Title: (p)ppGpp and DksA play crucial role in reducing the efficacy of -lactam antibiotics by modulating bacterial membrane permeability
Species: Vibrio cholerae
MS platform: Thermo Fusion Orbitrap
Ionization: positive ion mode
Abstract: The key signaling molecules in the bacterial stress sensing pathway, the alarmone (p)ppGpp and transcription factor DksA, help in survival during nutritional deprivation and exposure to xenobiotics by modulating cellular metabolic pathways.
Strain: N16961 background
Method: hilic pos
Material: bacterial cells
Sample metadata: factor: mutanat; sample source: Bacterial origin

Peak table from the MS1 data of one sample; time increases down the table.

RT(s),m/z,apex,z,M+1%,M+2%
82,731.4825,1.6e4,-,-,-
84,492.2489,6.6e4,-,-,-
84,300.2019,5.2e4,-,-,-
84,712.4891,4.8e4,1,31,-
84,686.4732,4.8e4,1,39,-
84,518.3171,3.5e4,-,-,-
84,287.2693,3.0e4,-,-,-
84,321.1310,2.8e4,-,-,-
84,186.2217,2.5e4,-,-,-
84,682.8742,2.5e4,2,107,-
84,540.8319,2.4e4,-,-,-
84,365.1574,1.8e4,-,-,-
84,674.4156,1.7e4,-,-,-
84,409.1835,1.3e4,-,-,-
86,624.4808,5.9e4,1,35,-
88,140.0020,5.9e4,-,-,-
88,583.4543,5.3e4,1,29,-
88,181.0285,4.9e4,-,-,-
88,362.2415,4.9e4,-,-,-
88,385.3174,4.6e4,-,-,-
88,679.5113,4.1e4,1,38,-
88,357.2861,4.0e4,-,-,-
88,475.3256,3.3e4,-,-,-
88,277.1048,3.2e4,-,-,-
88,272.2333,2.8e4,-,-,-
88,245.1860,2.7e4,-,-,-
88,146.0812,2.7e4,-,-,-
88,174.1601,2.4e4,-,-,-
88,588.4097,2.1e4,-,-,-
88,256.1754,1.8e4,-,-,-
88,158.0125,1.5e4,-,-,-
88,209.1649,1.3e4,-,-,-
88,300.2646,1.2e4,-,-,-
88,717.4678,9.9e3,-,-,-
88,793.4378,9.7e3,-,-,-
88,611.4858,8.9e3,-,-,-
89,233.0786,5.0e4,-,-,-
89,164.0931,3.5e4,-,-,-
89,249.1574,3.4e4,-,-,-
89,136.0618,3.2e4,-,-,-
89,792.5953,2.7e4,1,44,-
89,165.0509,2.0e4,-,-,-
89,272.1969,1.9e4,-,-,-
89,122.9246,1.9e4,-,-,-
89,341.2568,1.6e4,-,-,-
89,396.8015,1.5e4,-,-,-
89,736.5124,1.2e4,1,51,-
89,330.2501,1.1e4,-,-,-
89,381.2173,1.1e4,-,-,-
89,322.7142,9.9e3,-,-,-
89,277.2650,8.7e3,-,-,-
89,236.9153,7.6e3,-,-,-
89,484.4726,7.0e3,-,-,-
89,89.0598,5.5e3,-,-,-
89,184.1445,4.9e3,-,-,-
91,195.1227,6.2e4,-,-,-
91,421.3173,3.4e4,1,23,-
91,313.2140,2.5e4,-,-,-
91,750.4449,2.4e4,1,41,-
91,449.3488,2.2e4,-,-,-
91,164.9351,2.0e4,-,-,-
91,765.5469,1.7e4,1,46,-
91,159.1129,1.5e4,-,-,-
91,759.4572,1.1e4,-,-,-
91,454.1709,1.0e4,-,-,-
91,484.5558,9.0e3,-,-,-
91,202.2166,8.1e3,-,-,-
91,776.4599,7.7e3,-,-,-
91,916.2813,7.5e3,-,-,-
91,297.2400,7.4e3,-,-,-
91,287.2086,6.6e3,-,-,-
93,766.4187,6.1e4,1,39,13
93,296.1354,5.3e4,1,13,-
93,189.0524,2.6e4,-,-,-
93,124.0524,2.4e4,-,-,-
93,138.9384,2.0e4,-,-,-
93,151.0965,1.9e4,-,-,-
93,840.3514,1.8e4,1,62,49
93,410.6233,1.3e4,-,-,-
93,394.6493,1.2e4,-,-,-
93,202.1074,9.8e3,-,-,-
93,197.0688,9.4e3,-,-,-
93,289.1413,9.2e3,-,-,-
93,486.5531,8.6e3,-,-,-
93,289.2235,7.2e3,-,-,-
93,867.3702,6.7e3,-,-,-
93,220.9016,6.2e3,-,-,-
93,213.8473,5.5e3,-,-,-
95,724.4289,2.4e4,1,44,-
95,814.3356,2.4e4,-,-,-
95,114.8940,2.3e4,-,-,-
95,792.4345,1.8e4,-,-,-
95,864.6995,1.2e4,-,-,-
95,120.9664,9.8e3,-,-,-
95,798.3615,8.9e3,-,-,-
95,839.2882,7.3e3,-,-,-
95,420.3192,6.8e3,-,-,-
95,168.1231,5.4e3,-,-,-
95,448.2542,4.8e3,-,-,-
96,234.9172,2.9e4,-,-,-
96,69.0449,2.6e4,-,-,-
96,336.6907,2.3e4,-,-,-
96,334.6935,1.6e4,-,-,-
96,299.1984,1.6e4,-,-,-
96,279.1105,1.4e4,-,-,-
96,412.6206,1.2e4,-,-,-
96,264.7554,1.2e4,-,-,-
96,789.4669,1.1e4,-,-,-
96,824.3776,1.1e4,-,-,-
96,139.9148,9.9e3,-,-,-
96,318.7195,9.8e3,-,-,-
96,505.1836,9.5e3,-,-,-
96,396.6468,9.5e3,-,-,-
96,299.2079,9.0e3,-,-,-
96,872.2945,8.7e3,-,-,-
96,408.6262,8.2e3,-,-,-
96,287.7799,7.1e3,-,-,-
96,115.0755,6.1e3,-,-,-
96,800.3594,6.0e3,-,-,-
96,363.7098,5.1e3,-,-,-
98,262.7580,2.7e4,-,-,-
98,241.1547,2.6e4,-,-,-
98,260.7609,2.2e4,-,-,-
98,231.0994,2.1e4,-,-,-
98,338.6880,1.7e4,-,-,-
98,320.7167,1.5e4,-,-,-
98,246.7841,1.3e4,-,-,-
98,794.4503,9.1e3,-,-,-
98,470.5792,9.0e3,-,-,-
98,289.7773,6.2e3,-,-,-
98,392.6523,5.8e3,-,-,-
98,472.5766,4.9e3,-,-,-
98,100.1122,4.5e3,-,-,-
100,114.8929,5.9e4,-,-,-
100,334.7641,2.2e4,2,54,-
100,353.2224,1.7e4,-,-,-
100,244.7869,1.5e4,-,-,-
100,721.5056,1.4e4,-,-,-
100,271.1307,1.4e4,-,-,-
100,186.8283,1.4e4,-,-,-
100,816.3325,1.3e4,1,46,-
100,96.9219,9.7e3,-,-,-
100,188.8253,8.8e3,-,-,-
100,815.3389,8.6e3,-,-,-
100,116.8910,8.5e3,-,-,-
100,116.0530,8.1e3,-,-,-
100,402.2125,7.7e3,-,-,-
100,430.2437,7.2e3,-,-,-
100,318.1912,7.0e3,-,-,-
100,513.5073,6.4e3,-,-,-
100,537.1659,5.3e3,-,-,-
100,452.3221,5.1e3,-,-,-
100,192.1747,4.8e3,-,-,-
100,293.1748,4.6e3,-,-,-
102,775.8551,5.5e4,-,-,-
102,777.8525,4.4e4,-,-,-
102,773.8581,4.4e4,-,-,-
102,796.7845,3.6e4,-,-,-
102,798.7820,3.5e4,-,-,-
102,484.2542,3.2e4,-,-,-
102,779.8492,3.0e4,-,-,-
102,247.0939,2.5e4,-,-,-
102,794.7875,2.4e4,-,-,-
102,819.7107,1.8e4,-,-,-
102,817.7138,1.8e4,-,-,-
102,800.7787,1.7e4,-,-,-
102,349.0546,1.5e4,-,-,-
102,297.0584,1.4e4,-,-,-
102,482.9539,1.3e4,2,80,-
102,374.3630,1.3e4,-,-,-
102,398.2417,1.1e4,-,-,-
102,888.2683,1.1e4,-,-,-
102,256.2636,6.2e3,-,-,-
102,247.2269,5.5e3,-,-,-
104,756.9229,6.5e4,-,-,-
104,192.1594,5.2e4,-,-,-
104,758.9200,4.6e4,-,-,-
104,750.9315,3.6e4,-,-,-
104,122.0813,2.5e4,-,-,-
104,760.9172,2.3e4,-,-,-
104,738.9517,1.9e4,-,-,-
104,340.1253,1.3e4,-,-,-
104,446.2386,1.2e4,-,-,-
104,663.4540,1.1e4,-,-,-
104,748.9348,1.0e4,-,-,-
104,81.0172,8.5e3,-,-,-
104,288.2898,6.8e3,-,-,-
104,368.2417,6.8e3,-,-,-
104,564.3381,6.4e3,-,-,-
104,297.2175,6.3e3,-,-,-
104,496.5730,5.8e3,-,-,-
104,334.3034,5.8e3,-,-,-
104,323.2987,5.6e3,-,-,-
104,502.2438,4.9e3,-,-,-
105,894.0048,7.8e3,-,-,-
105,178.0355,6.9e3,-,-,-
105,154.0863,5.7e3,-,-,-
105,354.2260,5.6e3,-,-,-
105,215.1254,4.8e3,-,-,-
107,137.0459,2.3e4,-,-,-
107,466.5348,1.9e4,1,31,-
107,156.9840,1.2e4,-,-,-
107,251.1503,1.1e4,-,-,-
107,485.2577,9.7e3,-,-,-
107,343.2956,8.7e3,-,-,-
107,818.3596,7.2e3,-,-,-
107,570.9929,7.2e3,-,-,-
107,252.1806,5.5e3,-,-,-
107,95.0241,5.4e3,-,-,-
109,504.3483,2.6e4,2,61,-
109,336.5680,1.1e4,-,-,-
109,565.3618,9.3e3,-,-,-
109,893.0067,7.2e3,-,-,-
109,534.2910,7.0e3,-,-,-
111,150.0550,3.5e4,-,-,-
111,732.9960,2.0e4,-,-,-
111,738.9871,9.6e3,-,-,-
111,269.0995,4.9e3,-,-,-
112,358.9800,6.2e4,-,-,-
112,170.0812,4.9e4,-,-,-
112,736.9896,1.9e4,-,-,-
112,886.5356,1.7e4,-,-,-
112,377.0137,8.0e3,-,-,-
112,148.0969,7.9e3,-,-,-
114,262.2377,2.6e4,1,19,-
114,429.0186,7.2e3,-,-,-
114,428.0201,5.2e3,-,-,-
116,91.9665,1.1e4,-,-,-
116,615.5285,9.5e3,-,-,-
116,678.9966,9.0e3,-,-,-
116,617.5254,8.3e3,-,-,-
116,430.0171,6.6e3,-,-,-
116,170.0965,4.7e3,-,-,-
116,724.0137,4.6e3,-,-,-
116,152.0706,4.4e3,-,-,-
118,130.1591,1.6e4,-,-,-
118,411.9830,1.1e4,-,-,-
118,880.5446,9.5e3,-,-,-
118,243.1704,8.7e3,-,-,-
118,350.5122,7.0e3,-,-,-
120,363.2608,2.9e4,2,33,-
120,726.5276,1.7e4,-,-,-
120,654.0730,1.4e4,-,-,-
120,303.9793,1.3e4,-,-,-
120,161.0921,9.7e3,-,-,-
120,356.2545,8.1e3,-,-,-
120,258.1813,6.8e3,-,-,-
120,109.0761,5.0e3,-,-,-
121,741.9844,2.6e4,-,-,-
121,716.0256,2.3e4,-,-,-
121,356.9826,2.0e4,-,-,-
121,362.9739,1.7e4,-,-,-
121,307.9735,1.5e4,-,-,-
121,722.0162,1.2e4,-,-,-
121,413.9801,9.3e3,-,-,-
121,197.9728,9.2e3,-,-,-
121,490.2332,8.8e3,-,-,-
121,680.9936,8.8e3,-,-,-
121,163.1230,8.1e3,-,-,-
121,793.5713,7.2e3,-,-,-
121,309.9707,6.8e3,-,-,-
121,521.9837,6.8e3,-,-,-
121,518.3174,6.4e3,-,-,-
121,362.5550,5.9e3,-,-,-
121,287.2694,5.9e3,-,-,-
121,563.0237,5.7e3,-,-,-
121,128.0707,5.2e3,-,-,-
123,564.5220,3.8e4,-,-,-
123,887.5337,1.1e4,1,69,-
123,199.9699,8.3e3,-,-,-
123,483.0204,7.9e3,-,-,-
123,985.0724,6.7e3,-,-,-
123,627.9904,6.5e3,-,-,-
123,492.2489,6.4e3,-,-,-
123,402.5169,6.0e3,-,-,-
123,740.9850,4.5e3,-,-,-
125,721.5340,1.9e4,-,-,-
125,246.0973,1.6e4,-,-,-
125,672.4091,9.3e3,-,-,-
125,422.5479,8.1e3,-,-,-
125,290.0025,6.5e3,-,-,-
125,928.0761,6.5e3,-,-,-
125,668.0519,5.0e3,-,-,-
127,362.7591,6.0e4,-,-,-
127,562.5250,4.9e4,-,-,-
127,724.5297,3.1e4,1,69,-
127,666.0546,1.4e4,-,-,-
127,108.9930,1.1e4,-,-,-
127,264.1079,1.1e4,-,-,-
127,121.0397,1.1e4,-,-,-
127,686.5652,7.7e3,-,-,-
127,625.9935,7.6e3,-,-,-
127,242.1751,7.6e3,-,-,-
127,925.0810,6.9e3,-,-,-
127,884.0391,4.5e3,-,-,-
128,728.0052,3.3e4,-,-,-
128,360.3625,2.9e4,1,20,-
128,305.9764,2.0e4,-,-,-
128,139.0503,1.9e4,-,-,-
128,628.3826,1.7e4,2,53,-
128,584.3565,1.7e4,2,55,-
128,743.9819,8.3e3,-,-,-
128,348.5151,8.1e3,-,-,-
128,650.8982,8.1e3,-,-,-
128,606.8714,7.7e3,-,-,-
128,517.9896,7.5e3,-,-,-
128,192.1747,6.8e3,-,-,-
128,682.9904,6.6e3,-,-,-
128,252.9732,6.4e3,-,-,-
128,989.5475,6.1e3,-,-,-
128,469.3387,4.9e3,-,-,-
128,540.8323,4.7e3,-,-,-
128,375.0167,4.7e3,-,-,-
130,563.5236,4.7e4,-,-,-
130,88.0637,4.5e4,-,-,-
130,561.5265,3.5e4,-,-,-
130,883.5400,2.6e4,-,-,-
130,884.5383,2.6e4,-,-,-
130,979.0816,2.4e4,-,-,-
130,718.0221,2.4e4,-,-,-
130,720.0191,2.1e4,-,-,-
130,130.0863,1.4e4,-,-,-
130,871.5767,1.2e4,-,-,-
130,727.5255,1.0e4,1,56,-
130,580.5591,8.7e3,-,-,-
130,562.8452,7.3e3,-,-,-
130,618.5240,7.0e3,-,-,-
130,403.5153,6.5e3,-,-,-
130,236.0379,6.3e3,-,-,-
130,396.0455,5.7e3,-,-,-
130,345.0028,4.7e3,-,-,-
130,291.9994,4.4e3,-,-,-
132,608.0589,4.6e4,-,-,-
132,360.9772,3.9e4,-,-,-
132,980.0804,2.5e4,-,-,-
132,885.5369,2.4e4,-,-,-
132,474.5525,2.4e4,-,-,-
132,558.0515,2.1e4,-,-,-
132,882.5416,2.1e4,-,-,-
132,548.0661,1.8e4,-,-,-
132,874.5732,1.7e4,-,-,-
132,881.5431,1.5e4,-,-,-
132,714.0297,1.4e4,-,-,-
132,390.0549,1.4e4,-,-,-
132,716.5615,1.1e4,-,-,-
132,124.0870,1.1e4,-,-,-
132,567.5178,9.3e3,-,-,-
132,929.0739,8.7e3,-,-,-
132,349.5136,8.6e3,-,-,-
132,616.5272,8.5e3,-,-,-
132,105.0902,8.1e3,-,-,-
132,614.5300,8.1e3,-,-,-
132,613.0520,8.1e3,-,-,-
132,346.3469,7.8e3,-,-,-
132,482.0218,7.6e3,-,-,-
132,868.0828,6.4e3,-,-,-
132,718.1537,6.4e3,-,-,-
132,694.9237,5.9e3,-,-,-
132,724.0138,5.9e3,-,-,-
132,706.0592,5.8e3,-,-,-
132,481.0231,5.7e3,-,-,-
132,980.5792,5.3e3,-,-,-
132,716.1344,5.2e3,-,-,-
132,619.5226,4.9e3,-,-,-
132,720.1719,4.6e3,-,-,-
134,445.0552,3.7e4,-,-,-
134,397.0448,2.5e4,-,-,-
134,552.5588,2.3e4,-,-,-
134,421.5495,1.6e4,-,-,-
134,368.5461,1.5e4,-,-,-
134,722.0514,1.1e4,-,-,-
134,426.2616,1.1e4,-,-,-
134,825.0641,1.1e4,-,-,-
134,527.5558,8.5e3,-,-,-
134,602.0678,7.8e3,-,-,-
134,376.0152,6.8e3,-,-,-
134,559.5293,6.7e3,-,-,-
134,827.0618,4.7e3,-,-,-
135,389.0565,6.5e4,-,-,-
135,365.5505,6.0e4,-,-,-
135,364.5520,5.3e4,-,-,-
135,339.0486,4.8e4,-,-,-
135,419.5522,4.5e4,-,-,-
135,418.5537,4.3e4,-,-,-
135,392.0519,4.2e4,-,-,-
135,604.0649,3.9e4,-,-,-
135,557.0528,3.3e4,-,-,-
135,470.5585,3.1e4,-,-,-
135,611.0544,2.7e4,-,-,-
135,553.5571,2.6e4,-,-,-
135,982.0768,2.5e4,1,63,56
135,363.5534,2.5e4,-,-,-
135,311.5487,2.4e4,-,-,-
135,817.0767,2.2e4,-,-,-
135,554.5555,2.1e4,-,-,-
135,312.5472,2.0e4,-,-,-
135,416.5566,1.8e4,-,-,-
135,313.5457,1.5e4,-,-,-
135,102.1278,1.5e4,-,-,-
135,452.0451,1.1e4,-,-,-
